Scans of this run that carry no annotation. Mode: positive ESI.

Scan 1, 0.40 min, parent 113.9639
strong (>30%): 113.9641 90.9461 90.9371
medium (5-30%): 91.0938 84.9581

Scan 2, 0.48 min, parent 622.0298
strong (>30%): 622.0309
medium (5-30%): 540.0035 394.8713 356.0244 331.9573
weak (<5%): 564.9991 523.4427 495.1896 413.9895 351.9605

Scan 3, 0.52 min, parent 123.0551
strong (>30%): 123.0553
medium (5-30%): 113.9650 99.5346
weak (<5%): 90.5266

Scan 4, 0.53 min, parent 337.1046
strong (>30%): 337.1060
medium (5-30%): 313.2090 298.9506 257.0482 240.9397 238.9185 231.0147 188.9292 188.0164 163.0584

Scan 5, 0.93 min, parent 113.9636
strong (>30%): 113.9645 90.9459
medium (5-30%): 108.9568 100.9423

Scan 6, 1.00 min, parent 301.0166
strong (>30%): 301.0176 223.0532 221.0556 186.0878
medium (5-30%): 289.0327 285.8862 224.1898 222.0553 187.0942 185.0827

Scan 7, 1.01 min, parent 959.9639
strong (>30%): 959.9602 922.0128
medium (5-30%): 941.9750 923.0236 842.7016 677.9856 625.6409 573.2214 559.8102 417.4101

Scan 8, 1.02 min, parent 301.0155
strong (>30%): 221.0600 186.0880
medium (5-30%): 301.0164 298.8119 293.8799 223.0650 222.0623 220.8143 187.0846 115.9662

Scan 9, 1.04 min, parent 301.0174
strong (>30%): 221.0590
medium (5-30%): 265.0248 223.0469 221.0187 206.0210 204.0368 187.1003 186.0914 185.0805 75.1006

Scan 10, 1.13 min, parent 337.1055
strong (>30%): 337.1054
medium (5-30%): 335.1718 319.1987 315.8828 292.8825 291.8722 267.1234 162.9199 145.9693 116.9691

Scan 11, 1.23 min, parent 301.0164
strong (>30%): 221.0588 186.0873
medium (5-30%): 301.0146 281.7447 223.0572 222.0629 187.0948 185.0817
weak (<5%): 108.0676 100.9242

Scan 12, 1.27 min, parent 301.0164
strong (>30%): 301.0160 221.0599 186.0902
medium (5-30%): 223.0574 222.0617 219.0417 187.0961 185.0838 170.0677
weak (<5%): 224.0598

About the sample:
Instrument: maXis
Run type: blank
Project: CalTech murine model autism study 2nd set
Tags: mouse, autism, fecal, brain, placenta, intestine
